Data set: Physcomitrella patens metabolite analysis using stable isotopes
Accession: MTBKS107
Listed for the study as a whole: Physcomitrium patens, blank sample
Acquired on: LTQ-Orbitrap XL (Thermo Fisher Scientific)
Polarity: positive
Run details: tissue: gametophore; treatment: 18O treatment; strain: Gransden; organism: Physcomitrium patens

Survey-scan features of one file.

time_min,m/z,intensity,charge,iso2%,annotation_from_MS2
10.90,300.129,2.8e5,1,3,
11.20,307.083,7.8e5,2,-,
11.24,186.956,2.6e5,1,-,
11.24,308.085,2.3e5,2,-,
12.04,182.081,6.1e5,1,5,
12.04,276.101,1.8e5,1,4,
12.08,132.102,1.9e6,1,1,
12.11,132.102,2.1e6,1,-,
12.19,121.065,3.4e5,-,-,
12.27,138.091,1.5e6,1,1,
12.31,121.065,7.9e5,1,1,
12.38,182.081,1.9e6,1,5,C9H12NO3+
12.53,132.102,3.7e6,1,-,
12.60,138.091,3.1e6,-,-,
12.60,132.102,2.9e6,1,1,
12.60,121.065,1.2e6,1,1,
12.67,138.091,2.6e6,-,-,
12.67,121.065,1.6e6,1,1,
12.87,367.117,4.1e5,1,6,
12.99,172.157,1.2e6,2,-,
12.99,343.307,8.3e5,1,1,
13.23,172.659,2.0e5,-,-,
13.26,288.192,2.7e5,1,1,
13.35,306.101,2.4e5,1,4,
13.43,348.129,1.7e5,1,15,
13.52,430.134,3.1e5,1,4,
13.63,188.141,7.1e6,2,-,
13.81,188.141,6.4e6,1,-,
13.81,375.275,3.5e6,1,3,
13.90,179.165,4.0e6,1,-,
13.90,298.150,3.2e5,1,3,
13.93,648.272,5.0e5,1,7,
13.96,357.322,2.4e6,1,2,
13.99,163.653,1.6e5,-,-,
14.02,179.165,5.2e6,2,-,
14.04,163.152,4.2e6,2,-,
14.10,247.129,1.2e6,1,1,
14.13,328.160,2.0e5,1,2,
14.13,263.096,1.6e5,1,-,
14.22,325.296,3.6e6,1,1,
14.22,101.060,2.1e5,1,-,
14.25,163.152,4.8e6,2,-,
14.25,298.150,8.7e5,1,3,
14.25,119.070,3.4e5,1,-,
14.28,144.048,2.9e5,1,2,
14.40,442.138,2.5e5,1,3,
14.44,232.980,1.4e6,1,3,
14.44,111.020,2.7e5,-,-,
14.44,279.101,1.6e5,1,2,
14.48,179.138,2.6e5,2,-,
14.52,179.138,3.1e5,2,-,
14.52,357.268,2.6e5,1,4,
14.78,195.149,6.9e6,1,-,
14.81,166.086,8.6e6,1,1,
14.83,120.081,9.4e5,1,-,
14.86,166.086,1.2e7,1,1,
14.86,389.291,5.9e6,1,3,
14.86,407.248,5.3e5,1,23,
14.86,276.108,3.3e5,1,2,
14.86,441.187,3.1e5,1,3,
14.86,547.250,1.7e5,1,-,
14.88,195.149,9.7e6,2,-,
14.88,120.081,1.0e6,1,-,
14.88,382.171,4.3e5,1,3,
14.91,204.127,1.1e6,2,-,
14.91,205.129,2.7e5,2,-,
14.91,172.128,2.2e5,2,-,
14.94,158.003,1.6e5,-,-,
15.04,311.124,7.0e5,1,11,
15.07,158.003,1.7e5,1,-,
15.12,376.171,3.6e5,1,-,
15.12,170.163,3.0e5,2,-,
15.12,170.155,2.2e5,2,-,
15.12,181.133,1.9e5,2,-,
15.12,170.165,1.7e5,2,-,
15.15,171.163,6.2e5,-,-,
15.18,170.167,1.7e5,2,-,
15.18,170.169,1.6e5,2,-,
15.20,170.159,3.3e7,2,-,
15.20,339.312,2.3e7,1,2,
15.20,210.160,4.2e5,1,-,
15.20,252.207,3.9e5,1,-,
15.20,280.238,3.6e5,1,-,
15.23,170.156,4.8e5,2,-,
15.23,339.303,3.0e5,1,22,
15.23,339.322,2.6e5,1,-,
15.23,392.101,2.4e5,1,-,
15.23,339.301,1.7e5,1,-,
15.25,339.319,1.8e5,1,37,
15.28,312.165,1.6e5,1,-,
15.31,195.149,9.7e6,2,-,
15.31,389.291,4.4e6,1,2,
15.33,170.159,1.1e7,2,-,
15.39,220.118,1.9e5,1,-,
15.51,208.655,3.6e5,2,-,
15.51,180.138,1.9e5,1,-,
15.59,243.183,3.2e5,2,-,
15.59,158.003,1.8e5,-,-,
15.59,440.166,1.6e5,1,8,
15.68,170.160,1.8e5,-,-,
15.68,302.196,1.7e5,1,-,
15.73,754.288,3.5e5,1,11,
15.77,392.101,3.6e6,1,5,
15.81,267.134,3.3e5,1,-,
15.81,158.003,1.7e5,-,-,
15.94,180.144,1.4e7,1,-,
15.94,332.134,3.6e5,1,6,
15.96,398.156,1.6e5,1,27,
15.99,180.144,2.7e7,2,-,
15.99,359.280,1.4e7,1,2,
15.99,286.191,3.1e5,1,-,
15.99,300.207,2.3e5,1,-,
15.99,244.145,2.2e5,1,-,
16.01,180.149,2.4e5,2,-,
16.01,180.138,2.4e5,2,-,
16.01,180.136,1.6e5,2,-,
16.04,180.140,2.2e5,2,-,
16.23,215.662,2.0e6,2,-,
16.23,430.318,1.0e6,1,3,
16.27,158.003,2.2e5,1,-,
16.31,239.149,2.1e5,1,-,
16.31,256.175,1.9e5,1,-,
16.39,476.188,3.6e5,1,3,
16.43,309.181,4.3e5,1,2,
16.47,186.956,2.4e5,1,-,
16.56,342.176,5.3e5,1,3,
16.56,376.124,1.7e5,1,-,
16.60,158.003,1.7e5,-,-,
16.68,180.144,4.5e5,2,-,
16.72,261.144,1.3e6,1,1,
16.72,196.130,1.2e6,2,-,
16.72,391.253,8.6e5,1,4,
16.72,384.150,4.9e5,1,3,
16.72,367.123,4.3e5,1,3,
16.72,359.281,3.0e5,1,-,
16.72,413.142,2.0e5,1,-,
16.91,349.113,1.6e5,1,-,
16.93,187.152,3.6e7,2,-,
16.93,286.191,3.8e5,1,-,
16.93,373.303,2.4e5,1,-,
16.93,373.288,1.9e5,1,-,
16.96,373.296,1.7e7,1,3,
16.96,187.147,3.3e5,2,-,
16.96,244.144,3.2e5,1,-,
16.96,187.146,2.6e5,2,-,
16.99,326.145,3.1e5,1,-,
16.99,170.160,2.0e5,2,-,
17.10,180.144,1.7e5,2,-,
17.13,468.171,9.2e5,1,3,
17.16,187.147,2.1e5,2,-,
17.19,187.152,2.8e7,2,-,
17.19,272.176,3.7e5,1,-,
17.19,314.223,3.2e5,1,-,
17.22,187.149,3.2e5,2,-,
17.25,261.145,2.6e6,1,1,
17.27,205.097,3.0e6,1,2,
17.27,188.071,4.7e5,1,-,
17.27,158.003,1.9e5,-,-,
17.27,186.956,1.7e5,-,-,
17.36,390.092,1.6e5,1,-,
17.40,199.649,5.2e5,2,-,
17.40,300.202,3.3e5,1,-,
17.40,388.088,2.8e5,1,-,
17.43,135.102,3.5e6,1,1,
17.43,152.128,5.3e5,1,-,
17.43,323.196,4.5e5,1,3,
17.43,390.187,2.6e5,1,-,
17.47,135.101,3.2e6,1,1,
17.51,152.128,5.0e5,1,-,
17.63,316.212,1.8e5,1,-,
17.67,158.003,2.0e5,-,-,
17.75,323.196,1.9e5,1,-,
17.79,519.230,1.6e5,1,-,
17.84,390.187,5.6e5,1,2,
17.84,299.076,3.3e5,1,-,
17.84,301.080,2.7e5,1,-,
17.84,163.039,2.6e5,1,-,
17.84,165.043,1.8e5,1,-,
17.84,303.085,1.8e5,1,-,
18.04,275.197,6.4e5,1,-,
18.04,548.161,1.7e5,1,72,
18.08,387.092,4.2e5,1,-,
18.08,404.119,2.9e5,1,-,
18.12,163.039,5.9e5,1,-,C9H7O3+
18.12,299.076,5.3e5,1,-,
18.12,301.080,4.6e5,1,-,
18.12,165.043,3.9e5,1,-,
18.12,303.085,3.1e5,1,-,
18.12,167.047,2.0e5,1,-,
18.16,295.129,4.1e5,1,-,
18.25,344.228,1.8e5,1,-,
18.32,392.144,2.7e5,1,7,
18.32,355.102,2.4e5,1,-,
18.36,206.657,4.4e6,2,-,
18.36,390.140,8.1e5,1,-,
18.39,412.307,2.4e6,1,3,
18.39,187.152,2.5e5,2,-,
18.39,373.296,2.0e5,1,2,
18.45,186.956,1.8e5,-,-,
18.49,344.134,2.6e5,1,25,
18.60,296.161,4.1e5,1,-,
18.64,229.155,6.9e5,1,1,
18.64,337.212,3.1e5,1,-,
18.71,300.199,1.6e5,2,-,
18.79,316.212,5.0e5,1,-,
18.83,428.176,3.1e5,1,4,
18.83,393.139,2.8e5,1,3,
18.91,130.159,3.2e5,1,-,
18.95,260.258,1.9e5,1,27,
18.95,158.961,1.9e5,-,-,
19.04,273.217,3.0e5,1,-,
19.12,378.649,1.6e5,2,-,
19.29,158.003,2.0e5,-,-,
19.50,334.140,5.2e5,1,2,
19.50,274.238,1.6e5,1,16,
19.54,158.003,2.0e5,-,-,
19.58,404.155,5.7e5,1,6,
19.61,158.961,2.1e5,-,-,
19.65,273.217,1.1e7,1,1,
19.65,158.003,1.7e5,-,-,
19.76,259.202,1.9e5,1,-,
19.79,548.161,1.8e5,1,60,
19.96,395.097,2.2e5,1,-,
20.08,382.161,1.3e6,1,2,
20.16,147.044,1.6e5,1,-,
20.25,305.189,3.6e5,1,4,
20.25,273.217,2.9e5,1,-,
20.37,309.191,1.6e5,1,-,
20.50,287.233,2.7e6,1,1,
20.53,158.003,2.0e5,-,-,
20.57,307.202,5.3e5,1,1,
20.73,518.217,6.5e5,1,17,
20.73,340.160,4.3e5,1,4,
20.73,186.956,1.8e5,-,-,
20.78,410.202,2.4e5,1,-,
20.78,412.206,2.1e5,1,-,
20.78,158.003,1.9e5,-,-,
20.78,375.165,1.8e5,1,-,
20.78,393.176,1.7e5,1,-,
20.82,430.134,4.2e5,1,18,
20.82,413.108,2.9e5,1,16,
20.82,395.097,2.3e5,1,15,
20.86,392.218,4.6e5,1,7,
20.94,360.129,9.8e5,1,3,
21.02,158.003,1.7e5,-,-,
21.06,460.145,1.8e5,1,-,
21.12,573.459,1.2e6,1,4,
21.12,287.239,5.9e5,1,59,
21.12,287.226,4.2e5,1,-,
21.12,384.186,2.6e5,1,-,
21.12,158.003,1.9e5,-,-,
21.15,287.233,4.6e7,1,1,
21.18,111.117,1.6e5,-,-,
21.33,186.956,3.1e5,1,-,
21.33,158.003,1.8e5,-,-,
21.45,352.160,5.5e5,1,-,
21.52,346.212,5.8e6,1,1,
21.52,360.129,5.5e6,1,4,
21.52,702.224,1.1e6,1,13,
21.52,212.118,8.6e5,1,1,
21.52,276.144,4.7e5,1,-,
21.55,591.156,6.6e5,1,9,
21.55,325.092,5.3e5,1,2,
21.55,289.071,3.8e5,1,-,
21.55,497.114,3.5e5,1,7,
21.55,685.198,2.6e5,1,8,
21.55,479.103,2.3e5,1,5,
21.55,307.081,1.7e5,1,-,
21.55,573.145,1.7e5,1,-,
21.79,188.128,7.8e5,1,-,
21.83,233.186,3.3e5,-,-,
21.95,321.217,5.1e5,1,1,
21.95,212.164,3.2e5,1,-,
21.99,426.197,1.7e5,1,13,
22.12,378.185,5.1e5,-,-,
22.24,395.193,1.9e6,1,1,
22.24,412.219,1.7e6,1,-,
22.24,377.182,1.3e6,-,-,
22.24,397.197,1.1e6,1,4,
22.24,414.224,1.0e6,1,5,
22.24,379.187,7.8e5,1,3,
22.24,321.219,3.0e5,1,-,
22.57,186.956,2.8e5,1,-,
22.57,158.003,1.7e5,-,-,
22.68,360.228,1.2e7,1,2,
22.68,290.160,2.4e6,1,1,
22.68,384.186,2.8e5,1,3,
22.68,234.097,2.4e5,1,-,
22.68,367.160,1.7e5,1,-,
22.71,364.223,2.0e5,1,-,
22.74,158.003,1.7e5,-,-,
22.97,158.003,1.8e5,-,-,
23.00,393.176,1.5e6,1,3,
23.00,410.202,9.8e5,1,3,
23.08,1118.262,6.4e5,1,4,
23.08,1118.462,5.9e5,1,5,
23.08,1118.662,5.8e5,1,2,
23.08,1118.062,5.5e5,1,7,
23.08,1118.863,4.9e5,1,2,
23.08,1117.861,3.5e5,-,-,
23.11,1115.063,2.6e6,1,6,
23.11,1115.263,2.6e6,1,3,
23.11,1115.463,2.3e6,1,3,
23.11,1114.863,2.1e6,1,13,
23.11,1115.663,1.9e6,1,10,
23.11,1114.663,1.5e6,-,-,
23.11,1114.463,7.7e5,-,-,
23.11,1114.262,2.8e5,-,-,
23.15,395.191,2.0e5,1,-,
23.34,430.244,2.2e5,1,-,
23.38,186.956,1.8e5,-,-,
23.47,354.176,3.0e5,1,-,
23.47,356.180,2.0e5,1,-,
23.60,490.228,3.8e5,1,35,
23.60,473.202,2.2e5,1,36,
23.60,207.138,1.8e5,1,25,
23.72,158.003,1.7e5,-,-,
23.87,635.271,9.3e5,1,-,
23.91,637.275,1.1e6,1,70,
23.91,641.284,4.2e5,1,29,
24.02,388.160,2.6e5,1,10,
24.10,158.003,1.7e5,-,-,
24.14,1115.263,3.4e5,1,-,
24.14,1115.464,3.1e5,1,-,
24.14,1115.063,2.9e5,1,8,
24.14,1114.863,2.5e5,1,13,
24.14,1115.664,2.1e5,1,-,
24.18,1114.662,1.7e5,-,-,
24.31,450.187,3.6e5,1,42,
24.72,571.087,1.7e5,1,86,
24.87,637.275,1.7e6,1,70,
24.87,635.271,1.4e6,1,-,
24.87,641.284,6.1e5,1,31,
24.98,258.243,2.8e5,1,-,
25.11,158.003,1.7e5,-,-,
25.32,457.207,2.8e5,1,27,
25.49,149.045,2.5e5,1,4,
25.53,409.207,7.2e5,1,6,
25.53,353.144,4.2e5,1,5,
25.53,426.233,3.6e5,1,6,
26.04,158.003,1.6e5,-,-,
26.13,163.133,4.3e5,1,-,
26.25,186.956,3.4e5,1,-,
26.25,158.961,2.2e5,1,-,
26.55,356.228,1.7e5,1,-,
26.59,158.003,1.6e5,-,-,
26.89,207.159,1.2e6,1,1,
26.89,224.186,8.9e5,1,1,
26.89,252.217,3.0e5,1,-,
27.18,102.091,1.7e5,-,-,
27.52,102.091,1.7e5,-,-,C5H12NO+
27.56,186.956,6.4e5,1,-,
27.56,158.961,4.4e5,1,-,
27.56,199.988,2.0e5,-,-,
27.56,111.020,1.9e5,-,-,
27.56,341.244,1.6e5,1,-,
27.60,227.983,1.9e5,1,-,
27.63,186.956,4.9e5,1,1,
28.35,442.228,9.7e6,1,8,
28.35,866.423,8.6e5,1,20,
28.35,249.060,8.2e5,1,5,
28.35,351.129,7.5e5,1,5,
28.35,369.139,5.7e5,1,6,
28.35,425.202,5.2e5,1,5,
28.35,849.396,4.1e5,1,19,
28.35,447.184,3.4e5,1,4,
28.35,231.050,3.3e5,1,-,
28.35,177.149,2.4e5,1,-,
28.35,247.045,2.4e5,1,5,
28.35,470.260,2.1e5,1,-,
28.35,317.123,2.0e5,1,5,
28.35,333.118,2.0e5,1,5,
28.35,127.039,1.8e5,1,-,
28.35,305.123,1.7e5,1,4,
28.35,201.039,1.6e5,1,-,
28.92,320.170,3.9e5,1,-,
28.96,539.249,8.0e5,1,72,
28.96,543.257,2.7e5,1,6,
28.96,102.091,1.7e5,-,-,
29.34,102.091,2.0e5,-,-,
29.46,186.956,1.6e5,1,-,
29.59,539.249,2.6e5,1,81,
29.67,325.248,3.7e5,1,-,
29.97,102.091,1.8e5,-,-,
30.05,571.087,3.3e5,1,69,
30.60,571.087,2.6e5,1,68,
31.02,213.149,3.6e5,1,-,
31.02,195.138,1.6e5,1,-,
31.11,102.091,1.8e5,-,-,
31.23,102.091,1.9e5,-,-,
31.57,244.191,1.2e6,1,1,
31.57,102.091,2.2e5,-,-,
31.57,226.180,2.0e5,1,-,
32.28,102.092,1.7e5,-,-,
32.50,186.956,1.6e5,1,-,
33.13,102.091,2.3e5,-,-,
33.73,102.091,2.3e5,-,-,
33.78,228.269,6.2e5,1,-,
34.11,102.091,2.2e5,-,-,
34.32,318.300,2.2e5,1,14,
